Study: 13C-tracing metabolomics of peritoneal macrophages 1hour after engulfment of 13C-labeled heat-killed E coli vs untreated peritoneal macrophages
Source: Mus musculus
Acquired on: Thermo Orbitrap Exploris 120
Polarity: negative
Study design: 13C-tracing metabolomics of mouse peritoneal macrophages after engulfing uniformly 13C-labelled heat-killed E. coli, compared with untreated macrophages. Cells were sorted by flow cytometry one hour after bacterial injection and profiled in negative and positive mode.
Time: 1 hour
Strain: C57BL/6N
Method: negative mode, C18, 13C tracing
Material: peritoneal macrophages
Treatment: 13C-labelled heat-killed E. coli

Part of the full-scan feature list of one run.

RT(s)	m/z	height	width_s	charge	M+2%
85	74.025	1.3e5	11	-	-
85	217.003	8.0e5	2	-	-
85	187.098	3.1e5	1	1	-
85	101.024	2.0e5	8	-	-
85	157.123	1.8e5	4	-	-
86	126.965	7.1e5	6	-	-
86	187.098	3.9e5	2	1	-
86	117.929	2.2e5	7	-	-
87	98.025	1.6e5	2	1	-
87	93.021	1.4e5	4	-	-
87	112.986	1.3e5	10	-	-
87	96.960	1.2e5	25	-	-
87	78.919	6.9e5	29	-	-
87	127.001	3.4e5	5	-	-
87	103.040	3.4e5	2	-	-
87	115.076	1.1e5	10	-	-
88	98.025	1.6e5	1	-	-
88	96.960	1.0e5	1	-	-
88	120.032	2.4e5	33	-	-
89	157.123	1.9e5	2	-	-
89	174.992	1.2e5	2	-	-
90	86.025	9.4e4	16	-	-
90	129.056	1.7e5	4	-	-
90	83.025	5.6e5	16	-	-
90	75.009	1.6e5	13	-	-
91	120.032	2.4e5	1	-	-
92	78.919	6.5e5	2	-	-
92	126.965	6.9e5	3	-	-
92	115.076	1.1e5	10	-	-
93	116.972	9.4e4	31	-	-
93	80.917	6.5e5	2	-	-
93	120.032	2.2e5	4	-	-
93	157.123	1.8e5	4	-	-
93	126.905	1.7e5	2	-	-
94	78.919	6.4e5	3	-	-
94	174.955	1.5e5	15	-	-
94	117.929	1.9e5	1	-	-
95	126.905	1.7e5	3	-	-
95	99.006	1.4e5	2	-	-
95	174.992	1.2e5	6	-	-
95	126.965	7.2e5	5	-	-
95	80.917	6.6e5	2	-	-
95	117.929	2.1e5	2	-	-
96	127.001	3.9e5	4	-	-
96	129.056	2.2e5	6	-	-
96	157.123	1.9e5	4	-	-
96	98.025	1.7e5	24	-	-
96	99.006	1.5e5	7	-	-
97	146.966	1.0e5	9	-	-
97	117.929	2.1e5	2	-	-
97	112.986	1.8e5	8	-	-
98	147.959	1.2e5	8	-	-
98	127.001	4.2e5	2	-	-
98	129.056	2.3e5	2	-	-
98	194.906	2.1e5	3	-	-
98	126.905	1.6e5	12	-	-
99	317.977	9.9e4	45	-	-
100	80.917	6.8e5	4	-	-
100	127.001	4.8e5	1	-	-
100	187.098	3.6e5	1	-	-
100	68.014	1.6e5	5	-	-
100	97.041	1.1e5	9	-	-
100	215.056	9.5e4	1	-	-
100	217.003	9.9e5	11	-	-
100	213.077	6.0e5	1	1	-
100	87.009	3.1e5	3	-	-
100	203.092	2.9e5	13	1	-
101	245.103	8.2e5	1	1	-
101	227.093	6.7e5	4	1	-
101	134.047	5.7e5	1	-	-
101	259.082	1.9e5	2	1	-
101	199.007	1.5e5	1	-	-
101	216.096	1.2e5	2	-	-
101	183.066	1.7e5	2	-	-
101	145.087	3.4e5	1	-	-
101	241.072	2.3e5	1	-	-
101	164.072	1.6e5	1	-	-
101	109.041	1.1e5	4	-	-
102	229.108	8.0e5	2	1	-
102	285.098	1.6e5	3	-	-
102	186.114	1.4e5	1	-	-
102	247.119	3.4e5	1	-	-
102	267.081	2.5e5	1	-	-
102	239.093	1.8e5	2	-	-
102	293.151	1.6e5	1	-	-
102	137.024	1.5e5	1	-	-
102	214.119	1.5e5	2	-	-
102	106.041	1.4e5	4	-	-
102	165.019	1.3e5	1	-	-
102	204.124	1.2e5	1	-	-
102	199.098	6.1e5	2	1	-
102	159.103	3.8e5	3	-	-
102	263.140	2.9e5	1	-	-
102	155.108	1.2e5	2	-	-
103	201.113	1.0e6	1	1	-
103	85.029	4.5e5	1	-	-
103	101.061	2.0e5	23	-	-
103	243.171	9.4e5	1	1	-
103	327.135	5.9e5	1	-	-
103	213.012	4.4e5	1	-	-
103	283.082	1.4e5	1	-	-
103	233.103	1.3e5	7	-	-
104	255.087	4.9e5	2	1	-
104	503.214	1.4e5	2	-	-
104	182.010	4.9e5	1	-	-
104	153.092	2.8e5	2	-	-
104	157.087	3.8e5	4	-	-
104	231.124	2.1e5	3	-	-
105	275.150	8.2e5	4	1	-
105	361.150	7.0e5	2	1	-
105	213.113	3.8e5	12	-	-
105	231.160	2.2e5	2	-	-
105	517.229	1.2e5	2	-	-
105	411.166	1.2e5	2	-	-
105	485.203	9.9e4	2	-	-
105	185.075	9.8e4	1	-	-
105	295.122	4.9e5	1	-	-
105	183.103	4.3e5	2	-	-
105	252.967	3.4e5	1	-	-
105	293.107	2.1e5	3	-	-
105	203.129	1.9e5	4	-	-
105	217.072	1.5e5	7	-	-
105	214.145	3.3e5	1	-	-
105	263.150	1.7e5	2	-	-
105	205.145	1.5e5	2	-	-
105	397.187	1.4e5	4	-	-
105	244.985	1.4e5	1	-	-
105	411.202	1.3e5	4	-	-
105	441.213	1.3e5	2	-	-
105	499.219	1.0e5	3	-	-
105	455.229	1.0e5	2	-	-
105	217.108	9.1e5	3	1	-
105	239.129	5.1e5	2	-	-
105	333.192	5.1e5	3	-	-
105	347.135	4.1e5	5	-	-
105	350.109	4.1e5	2	-	-
105	408.151	4.0e5	2	-	-
105	329.197	2.9e5	3	-	-
105	333.119	2.9e5	2	-	-
105	381.132	2.7e5	2	-	-
105	165.056	2.6e5	2	-	-
105	210.041	2.6e5	1	-	-
105	211.134	2.3e5	3	-	-
105	263.114	2.3e5	2	-	-
105	277.129	2.2e5	5	-	-
105	364.125	1.8e5	3	-	-
105	325.087	9.6e4	1	-	-
106	234.064	6.4e5	1	-	-
106	323.090	3.2e5	2	-	-
106	231.087	3.0e5	11	-	-
106	189.113	2.8e5	2	-	-
106	463.092	1.3e5	2	-	-
106	422.167	1.2e5	5	-	-
106	168.067	1.2e5	2	-	-
106	337.106	1.1e5	3	-	-
106	527.250	1.0e5	1	-	-
106	247.072	4.5e5	1	-	-
106	483.152	4.3e5	1	-	-
106	242.070	2.6e5	1	-	-
106	321.192	1.4e5	1	-	-
106	427.234	1.2e5	4	-	-
106	245.139	7.7e5	4	1	-
106	201.113	7.2e5	4	-	-
106	253.047	2.9e5	1	-	-
106	247.119	2.8e5	7	-	-
106	274.138	1.7e5	4	-	-
106	396.151	1.7e5	2	-	-
106	531.245	1.5e5	2	-	-
106	96.960	1.4e5	7	-	-
106	263.186	1.4e5	1	-	-
106	369.132	1.0e5	1	-	-
106	157.069	1.0e5	3	-	-
106	410.167	9.7e4	3	-	-
106	471.260	9.5e4	2	-	-
107	333.156	9.4e5	6	1	-
107	261.134	7.0e5	3	-	-
107	189.077	6.6e5	2	-	-
107	149.061	6.5e5	1	-	-
107	519.149	5.1e5	1	1	-
107	255.124	4.7e5	12	-	-
107	181.087	3.5e5	4	-	-
107	510.183	1.8e5	1	-	-
107	321.111	1.5e5	3	-	-
107	499.255	1.2e5	2	-	-
107	97.029	1.1e5	4	-	-
107	687.272	1.1e5	1	-	-
107	229.145	7.2e5	4	1	-
107	359.135	4.8e5	5	1	-
107	243.087	3.5e5	8	-	-
107	247.082	2.1e5	5	-	-
107	261.171	2.1e5	4	-	-
107	163.076	1.8e5	5	-	-
107	348.130	1.8e5	3	-	-
107	439.174	1.2e5	2	-	-
107	375.166	9.0e5	7	-	-
107	307.095	3.3e5	3	-	-
107	175.080	2.5e5	5	-	-
107	511.183	2.2e5	1	-	-
107	268.983	2.0e5	1	-	-
107	391.234	1.8e5	3	-	-
